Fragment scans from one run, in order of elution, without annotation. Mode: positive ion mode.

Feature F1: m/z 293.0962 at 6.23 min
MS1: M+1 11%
mz = [44.0514, 48.0698, 78.0260, 84.0456, 98.9888, 110.0849, 114.0466, 130.0531, 147.0848, 150.0947, 168.0884, 169.1122, 201.1017, 209.1241, 221.1007, 225.7452, 264.9318, 293.0927]
height = [17, 8, 8, 42, 8, 8, 8, 84, 25, 8, 8, 8, 8, 8, 8, 8, 8, 100]

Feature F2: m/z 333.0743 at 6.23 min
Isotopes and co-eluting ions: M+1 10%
mz = [121.9969, 124.0122, 140.0033, 140.9878, 168.0028, 186.0122, 204.0239, 270.0390, 297.0518, 315.0568]
height = [5, 2, 21, 3, 30, 100, 5, 3, 4, 7]

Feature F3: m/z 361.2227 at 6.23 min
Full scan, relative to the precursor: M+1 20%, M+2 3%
mz = [60.0446, 70.0678, 74.0629, 84.0791, 101.1100, 106.0499, 117.0680, 120.0889, 129.1044, 130.0900, 134.0647, 147.1172, 183.9879, 186.0122, 214.0116, 248.1685, 343.2007, 361.2240]
height = [16, 22, 52, 34, 16, 22, 22, 16, 45, 36, 16, 35, 27, 63, 100, 41, 22, 32]

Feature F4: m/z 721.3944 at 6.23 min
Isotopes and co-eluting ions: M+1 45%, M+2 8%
mz = [129.1029, 170.0143, 214.0199, 230.1458, 691.3757, 719.1834, 721.3975]
height = [1, 1, 1, 1, 1, 1, 100]

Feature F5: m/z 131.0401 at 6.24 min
mz = [40.0322, 41.0397, 42.0433, 43.0185, 44.0179, 44.9976, 56.0492, 57.0543, 67.0403, 70.0396, 71.0133, 84.0495, 85.0523, 116.0848, 126.9878]
height = [4, 6, 8, 6, 4, 2, 10, 34, 2, 4, 8, 19, 100, 2, 4]

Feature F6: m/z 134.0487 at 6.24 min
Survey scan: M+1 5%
mz = [40.0660, 41.0172, 42.0460, 43.0212, 44.0505, 45.0335, 47.9121, 48.9438, 51.0615, 64.9284, 69.0213, 70.0314, 75.0276, 78.0359, 85.0510, 88.0661, 103.0382, 114.9339]
height = [29, 29, 29, 67, 67, 29, 29, 29, 29, 67, 33, 67, 67, 33, 100, 33, 33, 33]

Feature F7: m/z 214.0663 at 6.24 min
mz = [66.9276, 67.8841, 69.0505, 70.0726, 71.0714, 81.0452, 83.0655, 84.0805, 85.0303, 85.9242, 94.0164, 107.0320, 109.0611, 111.9790, 114.9746, 119.0302, 149.0909, 156.1094]
height = [33, 33, 33, 100, 67, 33, 33, 67, 67, 33, 33, 33, 33, 33, 33, 33, 33, 33]

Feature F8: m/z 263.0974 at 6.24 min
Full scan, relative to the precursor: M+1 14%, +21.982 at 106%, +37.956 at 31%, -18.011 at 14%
mz = [46.0301, 60.0468, 70.0302, 74.0279, 84.0470, 87.1046, 88.0410, 97.0396, 102.0562, 116.0379, 130.0548, 134.0485, 136.0655, 203.0756]
height = [3, 100, 5, 19, 5, 3, 44, 3, 26, 16, 5, 19, 3, 3]

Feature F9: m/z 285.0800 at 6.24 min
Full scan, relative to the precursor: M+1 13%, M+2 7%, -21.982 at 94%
mz = [43.0563, 60.0490, 70.0690, 71.0678, 73.0301, 74.0340, 88.0384, 100.0276, 110.0732, 121.0426, 156.0286, 168.0047, 168.9843, 170.0456, 186.0180, 245.1756, 268.1142, 285.0763]
height = [25, 50, 25, 25, 25, 25, 25, 25, 50, 50, 100, 50, 50, 50, 50, 50, 50, 50]

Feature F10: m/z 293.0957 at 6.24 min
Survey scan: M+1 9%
mz = [70.0679, 84.0470, 95.0124, 100.0276, 101.0733, 110.0732, 130.0516, 133.9590, 147.0814, 148.9777, 150.0465, 158.9741, 163.8879, 174.0549, 203.0596, 212.0876, 248.2040, 293.0928]
height = [7, 7, 7, 14, 21, 14, 100, 7, 21, 7, 7, 7, 7, 7, 7, 7, 7, 89]

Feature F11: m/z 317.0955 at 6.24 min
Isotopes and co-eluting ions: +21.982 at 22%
mz = [84.0805, 86.0637, 114.0587, 129.1045, 130.0852, 141.1047, 143.1235, 147.1172, 163.0775, 170.0327, 181.0961, 186.1369, 189.0530, 204.1385, 207.0685, 235.0584, 253.0788, 281.0732]
height = [61, 20, 26, 96, 26, 15, 15, 41, 15, 15, 15, 20, 43, 35, 20, 100, 31, 26]

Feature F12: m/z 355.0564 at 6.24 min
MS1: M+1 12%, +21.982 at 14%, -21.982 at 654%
mz = [70.0690, 104.1066, 120.9638, 121.9876, 129.1077, 130.0884, 131.0439, 139.0373, 147.9844, 184.0757, 207.9957, 226.0072, 258.1500, 263.0344, 292.9918, 317.1909, 320.0129, 337.0530]
height = [9, 9, 9, 4, 4, 4, 13, 4, 4, 13, 100, 9, 9, 9, 9, 9, 9, 9]

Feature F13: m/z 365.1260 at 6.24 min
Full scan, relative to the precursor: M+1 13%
mz = [58.9962, 76.0230, 84.0470, 99.0573, 116.0182, 130.0516, 133.0480, 142.0344, 144.0177, 145.0669, 162.0275, 179.0537, 199.0780, 203.0596, 233.0739, 236.0722, 245.0656, 365.1209]
height = [8, 74, 18, 6, 30, 8, 100, 12, 38, 11, 88, 79, 16, 13, 8, 11, 8, 76]

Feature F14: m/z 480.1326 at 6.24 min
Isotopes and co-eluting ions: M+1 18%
mz = [76.0206, 116.0197, 133.0480, 162.0257, 186.0142, 297.0641, 308.1406, 315.0644, 316.0605, 333.0708, 365.1263]
height = [3, 3, 3, 3, 45, 5, 3, 58, 3, 100, 5]

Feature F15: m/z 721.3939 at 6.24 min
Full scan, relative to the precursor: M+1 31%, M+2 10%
mz = [333.0708, 719.1536, 721.3902]
height = [1, 1, 100]

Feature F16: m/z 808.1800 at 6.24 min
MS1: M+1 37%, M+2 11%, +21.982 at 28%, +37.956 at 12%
mz = [250.1007, 450.0377, 461.0941, 479.0985, 655.1182, 673.1104, 719.1761, 721.3940, 808.1722]
height = [5, 2, 26, 2, 2, 5, 2, 100, 31]

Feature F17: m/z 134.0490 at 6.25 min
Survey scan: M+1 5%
mz = [43.0203, 44.0505, 46.0654, 46.9991, 50.0512, 53.0436, 60.0827, 62.0131, 64.9318, 65.0791, 68.0533, 70.0596, 71.0714, 72.0033, 74.0267, 75.0325, 75.9311, 76.9460]
height = [86, 100, 86, 86, 86, 86, 86, 86, 100, 86, 100, 100, 86, 86, 100, 86, 86, 86]

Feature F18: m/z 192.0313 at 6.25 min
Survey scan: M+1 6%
mz = [43.0231, 56.0503, 58.9962, 60.0435, 62.9841, 84.0534, 85.0484, 86.9879, 88.0450, 91.0491, 100.0234, 102.0960, 107.0538, 110.0437, 128.0575, 146.0334, 147.0610, 148.9417]
height = [50, 25, 100, 25, 75, 25, 25, 25, 50, 25, 75, 25, 25, 25, 25, 25, 25, 25]

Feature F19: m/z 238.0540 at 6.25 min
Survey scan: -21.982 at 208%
mz = [57.0702, 59.0491, 86.0454, 109.0493, 115.0409, 125.0788, 126.0583, 132.9022, 133.0545, 137.1035, 147.0729, 149.9725, 153.0569, 153.1925, 161.0932, 164.0391, 195.0142, 199.9694]
height = [33, 33, 33, 33, 33, 33, 67, 33, 33, 33, 33, 33, 29, 29, 33, 33, 100, 33]

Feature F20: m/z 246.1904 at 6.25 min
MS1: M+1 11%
mz = [56.0503, 70.0655, 84.0830, 86.0663, 121.9954, 129.1109, 130.0884, 140.0051]
height = [8, 4, 100, 3, 4, 4, 6, 6]

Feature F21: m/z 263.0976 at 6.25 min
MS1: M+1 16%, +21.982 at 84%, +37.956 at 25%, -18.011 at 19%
mz = [43.0203, 46.0282, 56.0492, 60.0457, 70.0326, 74.0243, 84.0444, 85.0290, 86.0350, 87.0561, 88.0397, 102.0562, 112.0444, 116.0379, 130.0516, 134.0485, 157.0643, 185.0647]
height = [2, 2, 2, 100, 7, 14, 10, 17, 10, 5, 31, 53, 7, 20, 10, 16, 7, 5]

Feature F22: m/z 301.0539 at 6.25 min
mz = [58.0672, 70.0655, 72.0665, 74.0013, 76.0414, 76.9337, 83.0527, 84.0470, 84.9746, 89.0620, 99.0545, 122.0730, 128.0336, 130.0532, 147.1189, 160.1759, 170.0877, 215.1069]
height = [100, 20, 20, 20, 20, 20, 20, 40, 20, 40, 20, 20, 20, 40, 20, 20, 40, 60]

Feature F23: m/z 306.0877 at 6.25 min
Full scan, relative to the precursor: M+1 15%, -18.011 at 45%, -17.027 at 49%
mz = [73.0673, 74.0086, 76.0426, 85.0420, 92.0185, 106.0543, 112.0400, 113.0403, 130.0516, 131.0520, 140.0067, 160.0159, 168.0138, 177.0397, 185.0417, 186.0295, 243.0523, 288.0835]
height = [8, 8, 32, 67, 16, 16, 16, 16, 58, 40, 16, 16, 16, 100, 16, 64, 24, 24]

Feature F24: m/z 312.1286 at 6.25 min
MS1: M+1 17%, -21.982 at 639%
mz = [70.0655, 77.9218, 84.0444, 98.0222, 102.0590, 110.0746, 111.0810, 125.0002, 131.0536, 152.0397, 156.0866, 161.1022, 183.0855, 219.0909, 232.1137, 237.0925, 267.1095, 295.0956]
height = [22, 11, 11, 11, 22, 11, 11, 11, 22, 22, 22, 22, 33, 22, 22, 22, 100, 22]

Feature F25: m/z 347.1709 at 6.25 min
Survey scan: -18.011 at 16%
mz = [55.0552, 57.0479, 61.0375, 70.0690, 72.0808, 88.0410, 98.0069, 98.9902, 106.0094, 110.0628, 123.0548, 127.0908, 129.1077, 141.1030, 152.0726, 169.1031, 186.1349, 267.1095]
height = [40, 40, 20, 20, 100, 20, 20, 40, 20, 20, 40, 40, 60, 40, 60, 40, 100, 40]

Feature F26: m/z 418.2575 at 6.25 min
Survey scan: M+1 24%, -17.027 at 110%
mz = [60.0457, 70.0655, 72.0832, 105.0667, 113.0732, 147.0831, 155.0856, 175.1152, 185.0991, 227.1199, 244.1512, 298.1963, 309.1702, 314.2119, 326.1995, 343.2269, 359.1943, 388.2566]
height = [16, 8, 8, 12, 8, 8, 8, 12, 8, 100, 19, 12, 12, 8, 12, 8, 8, 8]

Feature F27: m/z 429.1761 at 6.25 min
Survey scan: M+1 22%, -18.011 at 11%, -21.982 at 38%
mz = [50.9972, 70.0690, 123.0579, 130.0484, 141.1097, 209.0531, 225.0891, 226.0854, 243.1005, 260.0321, 309.1306, 332.2044, 340.1226, 358.1350, 411.1762, 412.1628, 418.2509, 429.1800]
height = [1, 1, 6, 1, 1, 4, 4, 4, 14, 6, 16, 3, 3, 22, 3, 3, 9, 100]

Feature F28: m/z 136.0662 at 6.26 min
mz = [43.0304, 44.9203, 45.0476, 45.9377, 50.0373, 56.0082, 56.8994, 57.9259, 58.0683, 65.0168, 67.0300, 91.0611, 92.0279, 93.0364, 94.0450, 109.0126, 119.0378, 136.0671]
height = [3, 3, 3, 3, 3, 3, 3, 3, 3, 3, 3, 3, 10, 3, 7, 10, 100, 24]

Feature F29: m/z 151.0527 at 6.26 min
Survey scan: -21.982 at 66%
mz = [40.0304, 40.9866, 41.9276, 42.0314, 43.0194, 44.9147, 45.0372, 52.0716, 57.0447, 64.0819, 84.0495, 85.0497, 86.0519, 87.0587, 92.1115, 107.0538, 119.0409, 136.0720]
height = [29, 29, 29, 33, 33, 33, 29, 29, 33, 33, 33, 100, 33, 33, 33, 33, 33, 67]

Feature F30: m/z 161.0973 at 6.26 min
mz = [43.0194, 55.0531, 56.0576, 58.0693, 59.0739, 60.0457, 61.0858, 70.0702, 72.0724, 74.0630, 81.0427, 84.0560, 88.0212, 100.0796, 101.0846, 102.0661, 115.0378, 120.0581]
height = [100, 50, 100, 50, 100, 50, 50, 50, 50, 100, 50, 50, 50, 100, 50, 50, 50, 50]

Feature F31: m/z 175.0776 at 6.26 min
mz = [41.0406, 42.0378, 43.0553, 56.0492, 60.0588, 68.0509, 70.0667, 71.0524, 72.0856, 83.0616, 84.0444, 85.0290, 86.0050, 98.0639, 102.0562, 111.0588, 116.0727, 130.0547]
height = [3, 3, 3, 16, 12, 17, 100, 4, 3, 19, 49, 6, 3, 4, 4, 4, 6, 4]

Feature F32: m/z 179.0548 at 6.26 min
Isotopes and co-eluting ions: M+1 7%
mz = [51.0173, 55.9220, 58.9962, 68.0509, 70.0655, 73.0085, 74.0243, 76.0230, 79.8954, 83.0642, 84.0457, 91.0558, 95.0658, 103.0967, 110.0731, 117.0012, 120.0828, 130.1076]
height = [50, 50, 100, 100, 100, 50, 50, 50, 50, 50, 50, 50, 100, 50, 50, 50, 50, 50]

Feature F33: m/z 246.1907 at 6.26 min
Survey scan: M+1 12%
mz = [56.0503, 72.0832, 84.0830, 100.0374, 121.9969, 129.1061, 130.0916, 140.0050, 168.0028, 212.1326]
height = [2, 2, 100, 2, 3, 6, 4, 3, 2, 2]

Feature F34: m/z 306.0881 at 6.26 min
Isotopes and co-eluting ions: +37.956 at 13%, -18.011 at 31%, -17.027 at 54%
mz = [55.9346, 60.0501, 70.0678, 74.0061, 76.0414, 84.0843, 85.0432, 112.0429, 130.0515, 131.0503, 140.0250, 146.1132, 158.0345, 168.0137, 177.0341, 186.0314, 214.0219, 243.0500]
height = [8, 16, 8, 16, 32, 32, 24, 16, 100, 32, 16, 16, 16, 16, 61, 55, 16, 32]

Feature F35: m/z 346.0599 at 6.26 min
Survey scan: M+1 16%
mz = [98.9874, 118.0738, 121.0117, 122.0746, 124.0076, 130.0467, 139.0306, 142.0411, 147.1666, 152.1159, 152.9004, 168.0684, 173.0089, 200.1681, 214.0898, 238.0651, 283.0227, 328.1746]
height = [100, 25, 25, 25, 25, 25, 25, 25, 25, 50, 50, 75, 50, 50, 50, 50, 50, 50]

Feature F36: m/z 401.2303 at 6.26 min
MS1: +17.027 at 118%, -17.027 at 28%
mz = [70.0655, 112.0890, 115.0891, 116.0727, 130.0579, 140.0865, 175.1245, 208.1133, 226.1276, 227.1262, 240.1513, 251.1174, 255.1555, 258.1725, 268.1487, 286.1593, 304.1668, 401.2287]
height = [35, 21, 21, 64, 10, 15, 10, 10, 10, 10, 10, 10, 15, 10, 10, 50, 42, 100]

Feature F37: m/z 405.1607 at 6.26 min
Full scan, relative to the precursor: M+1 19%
mz = [70.0655, 76.0242, 115.0921, 130.0531, 142.0327, 157.1189, 162.0293, 170.0364, 179.0537, 216.0395, 227.1092, 233.0674, 239.0875, 286.1617, 308.1060, 330.1302, 401.2343, 405.1596]
height = [100, 7, 7, 7, 7, 7, 16, 10, 47, 7, 33, 40, 7, 7, 41, 13, 13, 53]

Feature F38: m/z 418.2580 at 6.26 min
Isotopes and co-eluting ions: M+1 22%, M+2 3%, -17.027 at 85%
mz = [60.0457, 70.0655, 72.0844, 86.0963, 105.0681, 115.0891, 129.1125, 175.1133, 185.1029, 202.1214, 227.1219, 244.1555, 298.2036, 314.1894, 331.2266, 343.2294, 405.1681, 418.2595]
height = [6, 4, 4, 4, 4, 4, 4, 8, 8, 6, 50, 11, 6, 6, 6, 8, 10, 100]

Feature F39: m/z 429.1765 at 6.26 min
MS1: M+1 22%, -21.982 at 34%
mz = [123.0547, 143.0361, 192.0853, 209.0510, 225.0890, 226.0832, 227.1198, 238.0868, 243.1048, 269.0907, 309.1281, 312.1301, 340.1277, 358.1323, 411.1533, 412.1427, 418.2595, 429.1770]
height = [11, 4, 3, 3, 3, 7, 10, 4, 13, 3, 17, 3, 4, 17, 4, 4, 13, 100]

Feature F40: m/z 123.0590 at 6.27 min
mz = [40.0188, 41.0307, 42.0351, 42.9558, 44.0151, 45.0193, 51.0263, 53.0395, 78.0347, 80.0525, 82.0554, 94.0681, 95.0261, 96.0343, 106.0282, 108.0507, 109.8491, 120.9947]
height = [6, 6, 77, 5, 6, 6, 6, 12, 30, 100, 12, 6, 6, 6, 6, 6, 6, 6]

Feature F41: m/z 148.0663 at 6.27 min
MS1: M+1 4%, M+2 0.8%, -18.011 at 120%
mz = [41.0397, 56.0513, 84.0469]
height = [9, 29, 100]

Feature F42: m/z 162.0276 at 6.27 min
mz = [43.0194, 56.0513, 60.0816, 84.0482, 85.0290, 102.0931, 103.0424]
height = [7, 31, 7, 100, 11, 4, 5]

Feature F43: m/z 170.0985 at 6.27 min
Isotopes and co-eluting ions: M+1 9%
mz = [56.0513, 68.0498, 81.0452, 83.0629, 93.0459, 95.0631, 96.0701, 97.0783, 109.0772, 124.0905, 125.0772]
height = [12, 6, 7, 50, 2, 9, 31, 15, 18, 100, 4]

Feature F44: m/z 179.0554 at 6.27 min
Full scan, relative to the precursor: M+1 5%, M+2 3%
mz = [42.0351, 43.0424, 46.0539, 54.0318, 56.0503, 57.0469, 57.9901, 58.9972, 68.0591, 70.0667, 73.0313, 76.0218, 83.0616, 96.0715, 97.0755, 109.0801, 124.0874, 125.0725]
height = [12, 12, 12, 12, 24, 24, 24, 99, 12, 24, 12, 96, 60, 48, 48, 100, 93, 24]

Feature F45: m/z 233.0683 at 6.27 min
mz = [56.0492, 57.9891, 58.9983, 70.0667, 72.9100, 73.0253, 76.0254, 83.0642, 84.0482, 86.0089, 86.9918, 98.0055, 110.0746, 124.0342, 141.0513, 170.0364, 187.0602, 233.0695]
height = [16, 16, 48, 48, 16, 16, 32, 65, 100, 32, 32, 32, 32, 32, 32, 32, 48, 32]

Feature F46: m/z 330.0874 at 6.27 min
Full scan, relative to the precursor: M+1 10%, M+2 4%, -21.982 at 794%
mz = [58.9962, 76.0254, 84.0469, 116.0212, 130.0547, 142.0344, 144.0177, 152.0379, 162.0328, 179.0556, 201.0399, 237.0384, 255.0545, 273.0566, 285.0644, 312.0755, 313.0644, 330.0868]
height = [7, 100, 21, 16, 17, 9, 14, 12, 21, 9, 28, 7, 6, 5, 31, 12, 15, 28]

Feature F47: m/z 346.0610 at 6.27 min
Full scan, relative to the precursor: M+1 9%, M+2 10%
mz = [98.9860, 173.0126, 181.0318, 199.9792, 201.0359, 204.0501, 217.0052, 227.0224, 237.0405, 255.0545, 256.0385, 273.0659, 283.0132, 284.0450, 285.0596, 312.0830, 313.0594, 330.0817]
height = [48, 53, 30, 22, 42, 22, 37, 30, 37, 22, 22, 22, 22, 30, 100, 30, 22, 44]

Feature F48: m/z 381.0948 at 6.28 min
mz = [40.9056, 44.9203, 70.0655, 74.0751, 81.9485, 110.0731, 111.8674, 129.0278, 133.0593, 153.0916, 153.9414, 168.0174, 182.0297, 183.0094, 196.0085, 243.0281, 346.0471, 381.0955]
height = [33, 33, 33, 67, 33, 33, 67, 33, 33, 33, 33, 33, 33, 33, 67, 67, 67, 100]

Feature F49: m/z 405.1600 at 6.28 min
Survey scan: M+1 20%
mz = [70.0667, 76.0230, 115.0906, 116.0757, 130.0515, 142.0428, 145.0652, 158.0999, 162.0257, 170.0364, 179.0556, 227.1050, 233.0717, 245.1337, 308.1085, 330.1302, 387.1441, 405.1568]
height = [100, 10, 5, 5, 7, 5, 5, 7, 12, 5, 28, 17, 51, 7, 39, 10, 7, 31]

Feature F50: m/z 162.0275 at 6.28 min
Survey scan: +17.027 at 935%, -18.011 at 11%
mz = [41.0379, 43.0184, 44.0533, 45.0598, 57.0352, 58.0661, 58.9940, 60.0827, 61.0298, 62.9584, 65.0802, 66.0852, 77.0138, 78.9873, 85.0302, 86.9931, 102.0945, 103.0424]
height = [3, 49, 3, 6, 25, 11, 6, 100, 3, 2, 2, 2, 3, 3, 44, 3, 71, 38]

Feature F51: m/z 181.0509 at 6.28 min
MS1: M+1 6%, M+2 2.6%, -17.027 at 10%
mz = [54.9853, 56.9662, 71.9531, 85.0302, 96.9993, 98.9776, 103.0424, 116.9890, 165.1406]
height = [12, 2, 4, 2, 4, 100, 2, 2, 2]

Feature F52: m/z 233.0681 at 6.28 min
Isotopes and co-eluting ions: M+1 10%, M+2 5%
mz = [41.0397, 42.9088, 50.9139, 56.0503, 58.9961, 73.0300, 76.0230, 83.0629, 84.0469, 86.0623, 96.0466, 98.9762, 104.0735, 130.0547, 141.0495, 142.0578, 170.0345, 187.0659]
height = [7, 7, 7, 21, 28, 14, 35, 56, 100, 21, 14, 28, 14, 14, 14, 14, 21, 21]

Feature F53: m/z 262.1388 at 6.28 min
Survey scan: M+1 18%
mz = [60.0827, 73.0288, 84.0830, 85.0315, 86.1001, 101.0280, 103.0367, 142.0427, 144.1053, 170.0345, 184.9709, 262.1393]
height = [13, 2, 2, 100, 2, 6, 8, 4, 9, 2, 7, 9]

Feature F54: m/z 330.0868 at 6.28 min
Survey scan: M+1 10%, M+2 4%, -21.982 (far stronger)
mz = [98.0249, 151.0517, 152.0361, 184.0088, 201.0379, 221.0609, 237.0383, 239.0700, 255.0499, 256.0339, 267.0450, 273.0588, 278.0863, 279.0692, 285.0643, 312.0779, 313.0544, 330.0841]
height = [14, 12, 25, 12, 98, 13, 21, 9, 17, 17, 11, 15, 12, 9, 100, 32, 44, 92]

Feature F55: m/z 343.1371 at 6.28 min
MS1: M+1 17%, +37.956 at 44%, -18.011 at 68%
mz = [61.0287, 85.0302, 91.0423, 127.0923, 144.0125, 145.0499, 152.0379, 167.0478, 185.1296, 201.0359, 251.0727, 255.0477, 256.0384, 278.0887, 285.0666, 312.0779, 313.0618, 330.0892]
height = [13, 27, 20, 13, 13, 13, 33, 13, 13, 85, 20, 20, 20, 20, 100, 27, 41, 91]

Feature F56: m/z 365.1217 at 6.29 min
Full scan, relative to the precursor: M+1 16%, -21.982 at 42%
mz = [58.9972, 63.0220, 76.0217, 84.0482, 116.0197, 130.0531, 133.0463, 142.0377, 144.0176, 162.0310, 179.0517, 185.0416, 199.0839, 203.0595, 236.0677, 305.0889, 347.1039, 365.1180]
height = [1, 1, 10, 1, 1, 1, 8, 1, 3, 7, 6, 1, 1, 2, 2, 6, 5, 100]

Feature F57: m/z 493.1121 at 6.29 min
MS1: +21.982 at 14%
mz = [133.0496, 217.0010, 302.0600, 312.0630, 328.0472, 329.0305, 346.0522, 364.0688, 365.1207, 475.0923]
height = [2, 2, 4, 2, 4, 2, 100, 3, 10, 2]

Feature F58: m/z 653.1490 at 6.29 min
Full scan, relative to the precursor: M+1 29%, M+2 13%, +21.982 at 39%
mz = [162.0274, 179.0574, 233.0673, 308.1009, 346.0574, 364.0634, 524.0901, 601.1416, 635.1289, 653.1444]
height = [3, 12, 11, 100, 100, 3, 6, 2, 17, 80]

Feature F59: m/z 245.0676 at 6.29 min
mz = [46.0644, 49.0196, 51.0193, 58.9940, 68.0764, 70.0714, 80.0513, 84.0469, 86.0662, 86.9905, 91.9120, 96.0466, 99.0587, 114.0391, 116.0696, 124.0138, 142.0343, 170.0326]
height = [5, 5, 5, 5, 5, 10, 28, 15, 10, 5, 5, 10, 20, 15, 10, 10, 100, 10]

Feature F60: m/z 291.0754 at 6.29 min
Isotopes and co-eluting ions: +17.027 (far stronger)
mz = [58.0650, 59.0696, 85.0497, 86.9944, 88.0225, 99.0545, 116.0212, 130.0499, 142.0377, 144.0125, 151.0569, 162.0328, 187.0640, 188.0494, 189.0201, 216.0415, 245.0654, 273.0728]
height = [50, 18, 12, 12, 12, 12, 100, 30, 55, 44, 12, 18, 12, 18, 12, 12, 39, 12]

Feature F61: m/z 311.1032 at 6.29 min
mz = [60.9936, 76.0254, 77.0298, 78.0185, 79.0222, 84.0469, 85.0497, 116.0181, 118.0157, 119.0148, 130.0531, 131.0551, 145.0364, 146.0129, 147.0132, 164.0246, 165.0322, 248.0622]
height = [16, 34, 9, 100, 21, 37, 28, 11, 21, 13, 15, 14, 7, 11, 9, 31, 18, 7]

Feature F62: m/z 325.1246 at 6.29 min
mz = [60.9903, 74.0605, 76.0205, 77.0200, 78.0185, 79.0210, 84.0456, 85.0523, 91.0396, 118.0142, 119.0209, 130.0595, 131.0503, 164.0300, 177.0434, 178.0433, 179.0348, 181.0639]
height = [12, 12, 23, 12, 66, 35, 35, 12, 23, 23, 23, 35, 47, 23, 23, 23, 100, 23]

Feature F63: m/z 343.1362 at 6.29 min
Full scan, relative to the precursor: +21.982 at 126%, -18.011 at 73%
mz = [44.0645, 49.0766, 52.9413, 61.0276, 70.0666, 73.0336, 81.0426, 85.0328, 86.1001, 91.0423, 92.1277, 97.0298, 127.0416, 128.0717, 138.0595, 145.0516, 211.1266, 240.2492]
height = [25, 25, 25, 50, 50, 50, 25, 75, 25, 100, 25, 25, 50, 50, 50, 75, 50, 75]

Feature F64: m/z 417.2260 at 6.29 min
mz = [46.0692, 70.0678, 88.0423, 113.0776, 116.0742, 133.1014, 140.1197, 141.1063, 158.0980, 203.1556, 212.1079, 215.0758, 231.1061, 273.1378, 330.1505, 354.1618, 399.2155, 417.2224]
height = [6, 4, 4, 4, 10, 2, 4, 4, 10, 38, 4, 6, 6, 6, 6, 6, 4, 100]

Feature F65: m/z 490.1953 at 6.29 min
mz = [58.9163, 84.0456, 88.0370, 100.0388, 102.0561, 130.0499, 145.0584, 147.0796, 148.0664, 158.0662, 163.0684, 178.1821, 185.1697, 203.1556, 205.8870, 215.0573, 230.1265, 417.2195]
height = [2, 10, 2, 2, 10, 18, 4, 2, 100, 2, 4, 2, 2, 4, 2, 2, 2, 8]

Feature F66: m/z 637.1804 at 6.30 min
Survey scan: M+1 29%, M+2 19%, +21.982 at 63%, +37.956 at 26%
mz = [179.0555, 308.1009, 330.0867]
height = [4, 26, 100]

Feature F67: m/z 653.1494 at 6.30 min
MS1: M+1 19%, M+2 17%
mz = [328.0396, 330.0892, 346.0496, 524.0998, 635.1431, 653.1552]
height = [2, 24, 100, 6, 17, 85]

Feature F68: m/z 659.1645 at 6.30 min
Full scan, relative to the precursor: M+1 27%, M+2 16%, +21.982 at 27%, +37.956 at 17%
mz = [223.0190, 330.0790, 335.0407, 346.0496, 352.0728, 635.1218, 653.1516]
height = [3, 10, 2, 8, 100, 3, 10]

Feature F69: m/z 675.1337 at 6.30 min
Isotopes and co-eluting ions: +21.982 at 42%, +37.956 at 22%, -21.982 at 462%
mz = [162.1169, 216.1034, 223.0190, 257.8677, 330.0841, 346.0600, 352.0649, 353.1258, 368.0402, 471.2710, 519.1024, 520.1050, 525.4810, 546.0846, 657.1301, 659.1454, 659.3187, 675.1278]
height = [3, 3, 3, 3, 6, 8, 39, 6, 100, 6, 6, 8, 6, 8, 11, 6, 6, 94]

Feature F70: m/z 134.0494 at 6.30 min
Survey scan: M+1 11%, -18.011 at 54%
mz = [43.0194, 46.0311, 70.0314, 74.0267, 88.0423]
height = [43, 19, 31, 100, 7]

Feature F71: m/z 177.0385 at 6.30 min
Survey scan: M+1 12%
mz = [43.0175, 44.0524, 44.9910, 46.0272, 55.0177, 68.0533, 70.0679, 71.0702, 74.0279, 79.0548, 85.0433, 87.0666, 88.0410, 113.0732, 114.0767, 115.0680, 117.0787, 134.1022]
height = [7, 2, 2, 5, 2, 5, 55, 100, 53, 5, 10, 7, 5, 7, 48, 5, 5, 5]

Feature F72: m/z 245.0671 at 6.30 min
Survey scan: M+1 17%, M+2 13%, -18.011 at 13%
mz = [58.9940, 62.0419, 70.0702, 71.0702, 76.0316, 80.0500, 84.0483, 96.0743, 99.0601, 108.0464, 111.0929, 112.0652, 114.0407, 116.0773, 119.8550, 124.0107, 142.0344, 163.1673]
height = [6, 6, 12, 18, 6, 52, 18, 6, 12, 12, 12, 6, 36, 12, 6, 18, 100, 12]

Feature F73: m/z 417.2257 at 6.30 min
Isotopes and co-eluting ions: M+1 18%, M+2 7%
mz = [46.0654, 70.0679, 88.0436, 115.0891, 116.0773, 140.1232, 158.1035, 203.1578, 212.1162, 215.0698, 231.1084, 255.1264, 256.1128, 273.1357, 347.1696, 354.1488, 399.2186, 417.2226]
height = [11, 7, 4, 4, 4, 5, 4, 34, 3, 5, 3, 4, 3, 5, 3, 4, 3, 100]

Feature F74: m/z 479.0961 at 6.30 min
mz = [173.0052, 203.1598, 217.0032, 222.0694, 235.1145, 253.0118, 268.0705, 271.0169, 273.1287, 282.0542, 302.0602, 307.1448, 312.0607, 328.0449, 329.0230, 332.0636, 346.0472, 417.2427]
height = [3, 3, 3, 3, 4, 3, 3, 3, 3, 3, 3, 4, 4, 5, 3, 3, 100, 11]

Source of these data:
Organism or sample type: Homo sapiens
Instrument: ABI Sciex 6600 TripleTOF
Run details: strain: MCF-7; material: breast cancer cells; genotype: wild type; chromatography: Reversed phase; ACQUITY UPLC BEH Amide (100 x 2.1mm,1.7um)
Dataset: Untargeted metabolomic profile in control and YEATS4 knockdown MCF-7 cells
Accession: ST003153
